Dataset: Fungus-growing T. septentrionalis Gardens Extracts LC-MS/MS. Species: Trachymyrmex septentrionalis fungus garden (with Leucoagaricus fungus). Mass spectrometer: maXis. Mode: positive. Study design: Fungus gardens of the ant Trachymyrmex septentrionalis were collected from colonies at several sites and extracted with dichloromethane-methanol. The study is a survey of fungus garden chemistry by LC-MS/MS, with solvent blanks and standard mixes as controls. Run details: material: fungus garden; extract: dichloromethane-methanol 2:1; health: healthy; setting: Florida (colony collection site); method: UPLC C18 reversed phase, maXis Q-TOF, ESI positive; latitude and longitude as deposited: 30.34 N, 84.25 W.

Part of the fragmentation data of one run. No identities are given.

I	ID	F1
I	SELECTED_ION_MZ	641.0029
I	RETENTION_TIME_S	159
m/z,интенсивность
602.0209,100.0
200.0801,20.1
439.1340,16.3
539.9984,15.1
222.0614,14.5
424.1210,13.6
603.0832,13.6
603.0186,12.0
622.0479,11.8
542.1119,11.7
527.9612,10.9
604.0321,10.9
483.1496,10.5
601.9277,10.2
330.9993,10.0
623.0270,9.9
619.9591,9.7
599.9510,9.5

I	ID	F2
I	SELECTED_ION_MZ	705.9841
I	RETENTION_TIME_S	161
m/z,интенсивность
644.0205,100.0
705.9808,59.4
602.0183,57.2
622.0219,25.8
317.1660,21.0
467.0772,19.4
483.0591,19.2
625.2056,16.4
645.0112,16.4
647.6098,16.2
540.0075,15.8
367.7987,15.0
603.0256,14.8
594.9691,14.4
194.8566,13.8
441.9808,13.4
489.1074,13.4
359.0924,13.2

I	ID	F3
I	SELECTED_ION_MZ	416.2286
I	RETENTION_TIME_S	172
m/z,интенсивность
216.1207,100.0
242.1360,20.1
160.1088,13.8
371.1173,12.8
217.1277,11.9
151.1110,10.9
106.0714,10.6
221.0557,10.6
289.1701,10.4
210.9986,10.3
228.9072,10.1
287.0443,10.1
197.1056,9.9
337.9926,9.9
123.1111,9.7
202.1086,9.0
262.1793,9.0
297.8590,9.0

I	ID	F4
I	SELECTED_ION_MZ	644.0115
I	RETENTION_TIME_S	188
m/z,интенсивность
602.0266,100.0
587.0420,26.8
639.9824,19.0
582.0182,17.7
338.2091,16.3
637.9673,14.8
278.1931,14.1
332.9408,14.1
270.0934,13.0
538.0031,12.5
518.0218,12.4
337.0430,12.1
349.0069,12.0
603.9626,12.0
520.0087,11.8
557.2682,11.5
279.0780,10.5
597.9847,10.2

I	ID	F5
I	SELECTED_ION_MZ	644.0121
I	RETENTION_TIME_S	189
m/z,интенсивность
602.0247,100.0
582.0151,41.5
541.9964,15.4
197.1265,14.1
540.0187,13.6
558.0231,13.4
456.2786,11.6
486.3643,11.6
562.0312,11.6
604.0209,11.3
279.9367,11.2
457.9816,10.1
415.9784,9.7
602.9668,9.7
295.1821,9.3
365.0994,9.1
539.8831,9.1
454.1949,9.0

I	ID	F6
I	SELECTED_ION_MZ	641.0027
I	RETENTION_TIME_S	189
m/z,интенсивность
602.0220,100.0
641.0099,30.4
603.0254,9.1
622.0220,8.8
630.9852,8.0
187.9943,7.8
603.2250,7.3
255.0966,7.3
637.9633,7.1
540.0058,6.6
594.2805,6.6
492.0380,6.5
567.1939,6.5
601.8954,6.5
562.0463,6.4
521.1230,6.3
583.0272,6.2
491.1929,5.8

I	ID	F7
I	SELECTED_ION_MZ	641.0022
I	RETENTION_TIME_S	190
m/z,интенсивность
602.0247,100.0
603.0238,12.9
582.0142,10.9
619.9688,9.0
270.9694,7.9
518.0117,7.6
529.2307,7.0
294.8695,6.0
241.0065,5.9
320.1084,5.8
247.0158,5.8
473.1429,5.8
345.0982,5.7
563.1729,5.6
249.1208,5.5
322.8350,5.5
508.9876,5.3
446.1502,5.1

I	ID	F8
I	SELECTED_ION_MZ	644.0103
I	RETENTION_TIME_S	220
m/z,интенсивность
602.0234,100.0
644.0162,38.1
603.0221,12.8
265.1194,11.4
478.9584,11.3
185.0833,11.0
329.9480,11.0
331.0235,10.8
337.1144,10.8
509.2185,10.7
554.1406,10.7
311.9145,10.0
512.7684,9.3
577.0764,8.7
454.2173,8.1
309.0655,7.9
280.9795,7.7
373.1593,7.7

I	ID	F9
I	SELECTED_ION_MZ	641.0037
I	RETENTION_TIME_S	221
m/z,интенсивность
602.0251,100.0
641.0068,22.5
227.1385,14.8
617.1491,12.8
492.2965,11.2
475.9779,10.9
637.9840,10.9
149.0995,10.5
603.0106,10.5
439.1650,10.0
302.0439,9.5
251.0863,9.4
533.2252,9.4
539.9963,9.3
319.9958,9.0
537.2148,8.9
548.7157,8.6
275.0720,8.5

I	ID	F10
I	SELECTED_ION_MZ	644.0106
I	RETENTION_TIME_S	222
m/z,интенсивность
602.0241,100.0
644.0108,55.6
562.0105,24.9
603.0253,23.3
413.9641,15.4
462.1597,14.4
211.1392,13.7
120.9743,13.6
551.1001,11.1
583.0335,10.7
619.9642,10.6
120.0771,10.4
539.9931,10.0
133.0660,9.9
473.2012,9.2
639.9996,9.0
403.8035,8.9
321.2139,8.8

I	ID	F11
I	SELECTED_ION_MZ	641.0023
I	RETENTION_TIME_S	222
m/z,интенсивность
602.0268,100.0
603.0352,16.0
518.5197,12.0
286.0833,11.8
601.9423,11.1
631.0058,10.8
183.1044,10.7
225.0781,9.9
603.0020,9.9
265.2513,8.9
485.0880,8.6
317.0755,8.5
426.8686,8.0
578.1784,7.8
543.2440,7.6
232.0755,7.5
581.9984,7.4
595.2715,7.3

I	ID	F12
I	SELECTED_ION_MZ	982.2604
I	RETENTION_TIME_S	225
m/z,интенсивность
644.0136,100.0
361.2350,25.3
645.0129,21.7
359.2199,17.6
357.2057,13.8
622.0244,12.7
793.2462,12.6
562.4321,12.3
643.0663,12.3
669.9100,11.5
643.9481,11.2
322.1224,11.0
393.3549,10.8
343.8284,10.5
688.2797,10.5
343.0678,10.2
634.3311,10.1
377.2086,9.9

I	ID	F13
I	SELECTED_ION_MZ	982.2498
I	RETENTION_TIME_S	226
m/z,интенсивность
644.0099,100.0
361.2384,43.7
359.2173,27.8
360.2241,24.3
294.1478,14.9
650.4310,11.6
645.0059,11.1
728.9875,10.6
451.5453,10.3
523.2184,10.3
921.3168,10.3
586.0261,10.2
305.0356,10.1
646.0220,9.9
155.0737,9.8
583.8550,9.7
555.0559,9.4
648.6725,9.4

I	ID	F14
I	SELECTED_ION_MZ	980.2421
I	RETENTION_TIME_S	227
m/z,интенсивность
644.0098,100.0
359.2195,73.3
496.5422,16.0
673.1001,15.8
395.2738,15.0
143.1074,14.3
621.9988,14.1
609.8231,13.6
874.6477,13.5
658.1601,13.3
361.1931,13.0
758.9930,13.0
942.9547,13.0
363.2420,12.0
604.0641,11.8
868.3582,11.5
360.2121,11.0
362.1957,11.0

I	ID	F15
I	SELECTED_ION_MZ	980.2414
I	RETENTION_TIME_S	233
m/z,интенсивность
644.0099,100.0
359.2195,92.8
645.0096,28.5
361.2300,20.3
360.2268,19.9
523.4422,17.5
216.0511,17.1
622.0294,17.1
309.1564,14.6
227.1921,14.0
574.1465,13.9
618.1166,13.9
351.1151,13.3
820.1290,13.3
222.8961,12.7
779.0881,12.7
228.1131,12.5
801.0616,12.5

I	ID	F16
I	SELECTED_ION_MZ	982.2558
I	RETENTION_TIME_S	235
m/z,интенсивность
644.0134,100.0
361.2357,58.4
362.2370,20.8
645.0176,16.7
363.2395,4.7
359.1883,4.1
643.8753,3.5
379.2391,3.1
365.1304,2.8
943.2896,2.7
529.3546,2.4
606.5949,2.4
643.1415,2.4
359.2204,2.2
639.8062,2.1
393.9387,2.1
229.0708,2.1
586.9173,2.0

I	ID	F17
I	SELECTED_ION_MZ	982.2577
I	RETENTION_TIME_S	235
m/z,интенсивность
644.0112,100.0
361.2342,63.1
362.2376,13.9
645.0149,13.3
361.1506,4.0
608.1748,3.3
359.2187,2.9
605.3208,2.7
219.0556,2.7
493.1558,2.7
489.1729,2.6
644.9580,2.6
643.9180,2.4
469.2047,2.4
328.3821,2.3
500.1043,2.3
287.1521,2.1
763.3311,2.1

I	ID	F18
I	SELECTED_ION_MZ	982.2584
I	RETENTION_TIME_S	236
m/z,интенсивность
644.0086,100.0
361.2347,60.9
362.2372,18.8
645.0098,11.7
402.2664,5.4
363.2422,4.8
622.0215,4.5
921.5399,3.9
181.0938,3.5
491.2644,3.5
663.6458,3.4
360.2213,3.3
711.1591,3.3
671.5654,3.2
906.8378,2.9
585.1946,2.9
341.1927,2.8
838.1899,2.8

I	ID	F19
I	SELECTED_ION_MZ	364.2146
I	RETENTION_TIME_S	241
m/z,интенсивность
201.0923,100.0
329.1742,58.3
283.1685,27.6
347.1866,24.1
330.1828,22.5
345.1660,21.6
173.1291,20.4
329.1336,19.0
127.0757,17.9
161.0967,15.6
239.1436,13.4
152.0544,13.3
258.0650,12.9
265.1746,12.0
135.1213,11.5
163.1037,11.5
359.2403,11.5
161.0550,11.3

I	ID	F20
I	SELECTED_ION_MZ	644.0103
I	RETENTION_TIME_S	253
m/z,интенсивность
602.0274,100.0
644.0067,92.8
582.0152,30.5
518.0096,21.4
540.0137,20.5
641.3917,20.3
298.9903,18.5
440.9743,17.1
284.1091,16.7
353.9669,16.3
283.0262,15.6
603.0217,14.5
555.1769,14.4
170.0201,12.9
499.1359,12.9
517.9544,12.7
203.0687,12.6
404.0410,12.6

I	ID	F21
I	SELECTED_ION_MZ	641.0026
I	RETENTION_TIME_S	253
m/z,интенсивность
602.0229,100.0
582.0246,24.5
518.0161,18.4
129.0877,13.3
329.0001,11.3
463.1215,11.0
472.0644,10.8
569.3130,10.3
485.2223,10.2
581.2085,9.4
156.9838,9.3
563.2499,9.3
289.1087,9.2
464.1437,8.9
472.6622,8.8
347.2321,8.4
471.3063,8.2
514.0206,8.2

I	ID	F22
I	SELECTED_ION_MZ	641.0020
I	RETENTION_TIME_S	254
m/z,интенсивность
602.0228,100.0
641.0115,17.6
621.6398,15.0
561.2103,13.9
137.0244,12.1
361.1650,11.7
637.2578,11.3
539.9928,11.2
289.9821,11.0
252.0947,10.6
538.0041,10.5
603.0154,10.3
592.1385,9.3
620.3546,9.3
608.2119,9.0
244.0420,8.8
545.1630,8.8
348.9683,8.6

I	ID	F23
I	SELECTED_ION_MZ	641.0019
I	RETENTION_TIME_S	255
m/z,интенсивность
602.0211,100.0
603.0192,18.2
623.0357,16.3
299.9896,15.3
434.0015,14.4
420.8645,13.3
638.3862,13.3
370.1619,13.0
540.0029,12.7
483.1221,12.5
216.1226,12.4
602.7481,12.4
485.1532,12.2
617.2919,11.9
604.0259,11.7
582.6605,11.3
288.0588,11.1
326.9680,11.1

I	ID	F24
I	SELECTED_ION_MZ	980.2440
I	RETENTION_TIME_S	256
m/z,интенсивность
644.0164,100.0
359.2183,44.8
645.0164,21.0
360.2141,5.1
147.0423,4.8
235.1601,4.4
357.1992,3.8
148.0580,3.6
283.1612,3.6
477.6727,3.6
430.1810,3.6
507.6084,3.4
262.0314,3.3
488.9878,3.2
524.7571,3.1
617.1292,3.1
533.2084,3.0
250.9300,3.0

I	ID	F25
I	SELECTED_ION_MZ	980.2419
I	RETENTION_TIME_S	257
m/z,интенсивность
644.0107,100.0
359.2184,37.3
645.0093,11.5
360.2209,6.3
515.3093,4.3
345.1033,3.6
697.2900,3.6
657.3327,3.6
260.9875,3.5
334.2691,3.4
406.0441,3.3
613.9911,3.3
784.9843,3.2
444.3063,3.2
957.8186,3.2
461.0936,3.1
499.6023,3.0
559.1835,3.0

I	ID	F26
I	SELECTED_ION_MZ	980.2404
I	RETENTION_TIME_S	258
m/z,интенсивность
644.0110,100.0
359.2224,34.0
645.0078,13.3
588.0199,9.1
485.3373,8.9
791.2037,7.1
141.0928,7.0
413.1751,7.0
782.3481,7.0
584.1639,6.7
177.0658,6.5
644.1007,6.1
487.3200,5.8
233.1091,5.7
677.9845,5.3
886.9129,5.2
423.2808,5.0
622.2529,4.9

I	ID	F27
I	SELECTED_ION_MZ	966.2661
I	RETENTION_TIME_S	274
m/z,интенсивность
644.0145,100.0
645.0042,15.1
645.0419,12.9
567.9646,9.6
558.9761,9.0
530.9611,8.7
643.8461,8.3
742.2700,8.2
893.2531,8.0
369.0980,7.5
345.2690,7.3
858.3528,7.2
239.1224,6.7
567.0414,6.6
602.8535,6.5
627.2621,6.5
909.1475,6.5
645.1356,6.2

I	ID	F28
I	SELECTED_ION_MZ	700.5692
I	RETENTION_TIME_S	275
m/z,интенсивность
644.0058,100.0
622.0370,41.3
524.7686,23.3
644.0894,22.5
367.1441,19.9
338.1170,19.7
496.6903,19.3
325.0114,19.1
539.9938,18.8
615.0718,18.8
256.1398,17.2
264.0971,17.2
605.1837,15.5
147.0422,15.3
437.5239,14.8
375.1485,14.4
583.1155,14.4
135.0341,14.2

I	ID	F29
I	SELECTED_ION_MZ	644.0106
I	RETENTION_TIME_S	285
m/z,интенсивность
602.0239,100.0
644.0137,70.3
455.9958,27.0
641.0156,23.6
504.8824,19.7
603.0276,19.7
95.0856,19.1
256.0722,18.1
555.1824,16.9
558.2991,16.9
575.9656,16.7
295.6780,16.5
341.1371,16.1
216.1291,14.8
334.1443,14.8
421.1456,14.4
300.0864,14.0
622.0236,13.8

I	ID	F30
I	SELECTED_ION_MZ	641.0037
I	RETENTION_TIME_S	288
m/z,интенсивность
602.0249,100.0
603.0266,21.1
539.9435,11.9
397.2227,11.0
337.0858,10.4
640.9949,9.8
296.9463,9.4
451.2808,8.3
398.7798,8.0
563.2889,8.0
249.1463,7.5
479.1754,7.5
438.0918,7.3
582.2350,7.3
583.0213,7.1
119.0859,7.0
346.0935,7.0
486.9415,6.7

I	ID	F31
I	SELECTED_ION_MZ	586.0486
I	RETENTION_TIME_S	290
m/z,интенсивность
558.0078,100.0
586.0469,47.9
229.0867,20.4
323.0341,18.9
369.1959,16.4
559.0248,15.7
211.0614,15.5
436.7255,15.5
195.0612,14.7
214.9043,14.7
305.0637,14.7
335.2126,14.3
397.1052,14.1
269.1060,14.0
551.2958,13.8
245.0622,13.4
476.1182,13.4
166.1260,13.0

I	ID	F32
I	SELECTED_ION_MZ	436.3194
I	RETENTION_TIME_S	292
m/z,интенсивность
436.3232,100.0
239.1834,12.9
204.8861,12.4
201.1219,11.2
111.0996,11.0
182.0869,11.0
277.1709,11.0
290.1049,9.7
162.1097,9.2
178.0693,9.1
313.0934,8.7
196.1172,8.6
262.1000,7.7
211.1099,7.6
149.8101,7.5
309.0078,7.5
283.1342,6.1
352.0786,6.1

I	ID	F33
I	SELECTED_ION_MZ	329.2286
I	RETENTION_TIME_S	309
m/z,интенсивность
329.2280,100.0
233.1514,13.9
147.1099,12.5
177.9898,11.5
327.1913,11.4
198.0835,11.3
238.8576,9.4
285.1790,9.4
203.1027,8.7
151.0582,8.0
117.0719,6.7
149.1244,3.9
303.3574,3.6

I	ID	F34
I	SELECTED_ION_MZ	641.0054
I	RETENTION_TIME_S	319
m/z,интенсивность
602.0243,100.0
349.0077,18.6
535.9650,15.7
582.0210,15.7
581.9774,14.7
429.9982,14.5
318.9913,14.1
538.3483,13.8
383.0038,12.6
437.1018,12.6
261.1187,12.0
482.9266,11.8
514.8024,11.3
582.3295,11.3
513.0553,10.6
603.0258,10.4
173.0024,9.7
567.1542,9.7

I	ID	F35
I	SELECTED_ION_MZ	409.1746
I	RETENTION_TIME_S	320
m/z,интенсивность
409.1800,100.0
339.3135,13.6
197.0126,13.4
110.9720,13.3
359.2002,12.9
234.9552,12.7
151.1068,11.9
237.1431,11.0
176.0152,10.8
323.2212,10.5
349.1214,10.3
145.0064,9.5
297.1721,8.1
374.1374,8.1
209.0143,7.9
295.0686,7.8
266.8840,4.4

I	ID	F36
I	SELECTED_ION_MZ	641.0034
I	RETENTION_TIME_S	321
m/z,интенсивность
602.0257,100.0
603.0357,18.6
640.9957,18.3
136.0763,17.2
125.9911,16.7
312.9863,14.7
418.2090,13.8
173.1274,13.0
149.1297,12.3
399.1841,11.6
582.0131,10.7
409.1847,10.3
196.8799,10.2
321.0138,10.2
482.8870,9.8
579.8815,9.6
602.0922,9.6
478.9344,9.2

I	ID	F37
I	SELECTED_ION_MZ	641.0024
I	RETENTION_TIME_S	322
m/z,интенсивность
602.0150,100.0
602.0582,38.3
381.0518,34.5
540.0071,26.0
405.2261,25.0
576.1473,25.0
173.1055,24.3
387.2127,24.0
140.0670,22.3
351.9389,21.5
423.1995,20.8
570.6188,19.5
355.1502,19.3
331.0870,19.0
540.3756,18.5
565.2759,18.2
353.9364,17.7
233.1361,17.2

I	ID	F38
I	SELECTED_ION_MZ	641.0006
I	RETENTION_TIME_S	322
m/z,интенсивность
602.0189,100.0
640.9927,29.7
300.9933,16.5
267.1754,16.0
345.1919,15.6
426.1242,15.6
455.9785,14.6
518.0140,14.5
631.0155,14.5
207.0628,14.3
580.2537,12.6
487.1918,12.1
520.0125,11.4
476.8029,11.2
598.2390,10.9
333.0928,10.7
562.0067,10.7
565.0322,10.6

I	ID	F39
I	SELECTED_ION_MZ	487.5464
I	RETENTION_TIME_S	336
m/z,интенсивность
487.5440,100.0
249.0479,68.8
160.9886,60.1
105.0299,46.3
373.0881,37.8
197.0120,35.8
285.0668,33.0
321.1123,31.2
243.9282,26.9
300.1549,26.6
133.0636,25.8
267.0513,25.8
269.0955,25.8
457.9974,25.8
230.1154,25.3
238.1069,25.1
150.0640,24.8
287.1579,24.0

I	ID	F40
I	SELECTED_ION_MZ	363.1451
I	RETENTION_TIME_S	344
m/z,интенсивность
335.1513,100.0
317.1435,64.2
353.1644,36.8
336.1495,25.0
261.1026,18.7
318.1287,14.5
258.9414,13.4
324.2290,13.2
281.1793,12.5
339.1298,10.6
249.0787,9.9
217.0821,9.8
301.1882,9.8
261.1650,9.6
259.2091,8.3
317.0921,6.0
355.1656,4.9
337.0912,4.6

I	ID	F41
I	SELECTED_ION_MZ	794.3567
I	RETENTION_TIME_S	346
m/z,интенсивность
794.3539,100.0
734.3289,58.7
554.2712,27.6
735.3447,25.2
602.0169,22.4
294.2797,17.9
169.1086,16.9
236.8862,16.7
280.1154,15.5
495.1299,15.1
489.0145,14.9
548.5175,14.7
614.2911,14.7
719.8329,14.5
647.2974,14.3
284.7927,14.1
357.1774,14.1
311.1028,13.9

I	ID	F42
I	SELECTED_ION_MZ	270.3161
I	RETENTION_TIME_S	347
m/z,интенсивность
158.1891,100.0
159.1915,38.8
156.1674,31.7
215.1328,25.4
161.0408,21.4
237.1064,20.4
117.0716,20.1
112.1088,17.9
117.9931,17.6
211.0937,16.6
232.0484,15.4
191.2318,14.4
227.1699,14.4

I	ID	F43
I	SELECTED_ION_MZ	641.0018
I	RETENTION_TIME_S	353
m/z,интенсивность
602.0151,100.0
539.9890,32.7
603.0193,25.0
309.9936,22.6
184.1026,20.0
486.7421,17.7
391.8034,14.9
277.0697,14.3
141.0794,13.9
590.7640,13.9
592.9688,13.9
272.9272,13.5
329.1811,13.5
639.2571,13.5
505.2287,13.3
600.3592,12.1
303.1270,11.9
405.2104,11.5

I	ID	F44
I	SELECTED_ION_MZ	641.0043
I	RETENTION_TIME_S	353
m/z,интенсивность
602.0291,100.0
641.0042,42.1
228.9326,23.5
428.0646,22.0
164.1521,21.8
339.1011,20.5
540.0226,20.5
513.1727,19.8
161.0531,19.3
545.3071,19.3
638.8336,18.6
630.9852,18.1
152.0938,17.8
561.0339,17.8
584.0084,17.8
280.9745,17.6
519.9854,16.8
541.9901,16.6

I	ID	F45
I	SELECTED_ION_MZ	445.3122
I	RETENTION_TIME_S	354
m/z,интенсивность
445.3158,100.0
323.2229,13.4
176.0195,7.4
163.1472,6.5
216.1156,6.3
315.2059,6.2
274.1194,6.0
183.8609,5.8
222.8922,5.7
265.1026,5.6
367.8059,5.1
371.1528,5.1
151.1481,5.0
224.1510,4.9
326.1793,4.9
187.1082,4.8
344.2567,4.7
130.0232,4.5

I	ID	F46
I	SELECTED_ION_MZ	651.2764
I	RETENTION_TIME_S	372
m/z,интенсивность
651.2819,100.0
205.0452,38.9
233.0780,31.0
441.1888,21.1
216.0708,20.8
247.1259,16.8
301.2060,15.5
497.3547,14.0
212.1546,11.8
457.1943,11.2
145.0889,11.1
439.1771,10.9
229.8267,10.5
235.0821,10.5
429.1609,10.4
232.0737,10.3
122.0279,10.0
184.0667,9.9

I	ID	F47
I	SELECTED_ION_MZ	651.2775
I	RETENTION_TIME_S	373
m/z,интенсивность
205.0438,100.0
651.2784,72.9
233.0863,49.7
457.1805,31.3
441.1889,20.2
175.1535,19.5
150.0628,18.6
411.1469,14.9
279.1119,14.7
297.1564,14.7
164.0409,14.3
648.2277,14.3
172.1161,14.2
287.0477,14.2
339.1941,13.1
357.2397,13.1
248.1339,12.9
613.1466,12.6

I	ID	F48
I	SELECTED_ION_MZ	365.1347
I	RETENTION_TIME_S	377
m/z,интенсивность
365.1324,100.0
284.2947,8.1
212.0396,7.6
243.0989,5.7
330.3228,5.4
106.0424,5.3
139.1305,4.8
108.0340,4.5
177.0091,4.3
105.0388,4.2
227.7776,4.1
263.2082,3.5
322.0944,3.0
161.1333,2.8
323.2262,2.4
299.0102,2.2

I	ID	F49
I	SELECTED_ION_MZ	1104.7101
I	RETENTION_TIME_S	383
m/z,интенсивность
682.6350,100.0
683.6307,55.1
483.3781,27.6
665.6286,16.6
465.3248,14.2
685.6426,13.9
680.6464,13.6
849.1633,13.1
551.8498,12.7
318.1690,12.5
300.2864,12.1
340.1909,11.9
899.2900,11.5
750.5076,11.2
334.2693,10.9
622.0223,10.6
943.6598,10.6
684.1216,10.3

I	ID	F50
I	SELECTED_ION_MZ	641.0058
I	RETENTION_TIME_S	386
m/z,интенсивность
602.0266,100.0
224.8436,31.9
316.1312,30.3
258.1844,27.5
161.0937,27.2
455.9803,26.2
391.2991,24.7
540.0000,23.8
610.2106,23.4
475.2130,22.5
346.1730,22.2
265.2486,21.9
357.3088,21.9
562.0256,21.3
638.3909,21.3
603.1672,20.9
335.0167,20.6
503.1416,20.3

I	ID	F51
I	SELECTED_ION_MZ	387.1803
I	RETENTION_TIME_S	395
m/z,интенсивность
195.1008,100.0
167.0692,30.2
163.0769,23.4
105.0715,16.8
196.1027,15.1
180.0744,11.5
135.0789,10.2
164.0789,9.4
117.0732,7.8
161.0637,7.2
193.0908,6.6
154.0641,5.1
133.0643,5.0
197.1076,4.3
107.0467,4.2
194.0804,3.3
305.2021,3.2
338.2345,3.2

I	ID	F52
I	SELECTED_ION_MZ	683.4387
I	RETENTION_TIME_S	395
m/z,интенсивность
683.4354,100.0
427.1478,22.1
197.1001,17.4
212.9689,13.8
412.1354,13.6
189.1569,13.5
512.2033,13.3
600.9547,13.3
447.1239,13.0
539.2034,12.5
251.0264,12.0
243.1151,11.5
477.1272,11.5
229.0186,10.9
169.0974,10.6
464.2486,10.4
600.2349,9.7
317.2331,9.3

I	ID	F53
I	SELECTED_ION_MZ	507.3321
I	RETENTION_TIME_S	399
m/z,интенсивность
507.3356,100.0
467.3177,13.5
125.0631,12.1
162.1345,10.8
372.7733,10.4
129.0587,9.8
262.2787,9.8
423.2758,9.6
446.3067,9.4
446.1599,8.9
488.3408,8.9
271.9188,8.8
349.9747,8.8
171.0697,8.6
299.0956,8.5
212.1194,8.1
422.2524,8.0
425.1100,7.4

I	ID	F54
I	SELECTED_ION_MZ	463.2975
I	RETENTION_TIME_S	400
m/z,интенсивность
193.0984,100.0
217.1877,65.4
180.8819,58.5
135.1144,52.8
207.0981,52.8
272.1474,51.6
160.0863,50.3
121.0939,49.7
360.2854,49.7
134.0599,49.1
163.0574,49.1
186.0871,49.1
171.1163,44.0
202.1878,43.4
375.2168,42.1
393.2102,40.2
221.1465,38.4
395.0934,32.1

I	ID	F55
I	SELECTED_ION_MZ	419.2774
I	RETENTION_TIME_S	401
m/z,интенсивность
241.1992,100.0
242.1919,99.2
267.1587,95.9
147.1093,71.5
139.1105,70.7
211.1047,62.6
317.1806,62.6
135.0770,61.8
293.1338,60.1
339.2269,60.1
393.2029,57.7
135.1105,54.4
377.1566,52.9
295.1826,52.0
247.0450,48.0
209.0359,45.5
353.2003,38.2
394.2194,35.0

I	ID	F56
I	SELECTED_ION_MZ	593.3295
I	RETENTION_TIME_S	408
m/z,интенсивность
593.3258,100.0
575.0150,12.1
384.1670,9.8
198.1875,9.5
391.1924,8.1
519.1575,7.1
456.2994,6.8
519.1962,6.5
515.2220,5.7
147.0764,5.3
245.1785,5.1
365.1928,4.9
505.8936,3.7
591.5408,3.5
210.7773,3.1
481.3590,2.8
395.2254,2.6
383.0509,2.5

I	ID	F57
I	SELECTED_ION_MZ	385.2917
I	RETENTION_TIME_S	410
m/z,интенсивность
385.2957,100.0
177.1513,14.0
237.1488,11.6
261.0970,11.5
175.1065,10.0
383.3372,9.9
178.9972,8.7
367.1666,6.6
352.2336,6.3
145.1079,5.7
165.0827,5.5
206.8970,5.5
314.1404,4.0
177.9958,3.7

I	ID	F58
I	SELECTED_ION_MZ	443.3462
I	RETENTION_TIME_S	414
m/z,интенсивность
121.0989,100.0
97.0619,71.3
271.1996,68.9
135.1242,59.8
255.1934,59.1
123.1121,53.6
131.0880,51.8
133.0789,51.8
159.0779,50.6
176.1162,50.6
399.3126,50.6
213.1554,49.4
201.1242,47.0
156.9628,46.3
202.1311,46.3
276.1090,45.1
134.1075,43.9
297.2091,43.9

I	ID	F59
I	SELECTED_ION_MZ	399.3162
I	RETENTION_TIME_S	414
m/z,интенсивность
115.9830,100.0
201.1581,73.0
378.1741,69.3
181.0265,68.4
375.9559,68.4
115.9576,66.7
133.9593,63.9
312.9973,63.9
363.2728,59.4
357.2790,56.8
243.9314,54.0
395.9645,54.0
353.9445,53.1
170.8989,52.2
342.1723,52.2
332.9374,51.4
364.3157,49.5
214.9944,46.8

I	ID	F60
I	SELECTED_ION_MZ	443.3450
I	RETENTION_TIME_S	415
m/z,интенсивность
161.1319,100.0
249.1543,98.1
325.2346,96.3
134.1002,90.7
237.1084,90.7
147.1256,87.0
159.1118,84.2
245.1543,82.4
272.2433,82.4
199.1119,79.6
339.1829,78.7
173.0975,75.9
341.2043,75.9
427.3452,73.1
121.0972,70.4
424.3147,70.4
186.1360,64.8
201.0853,64.8
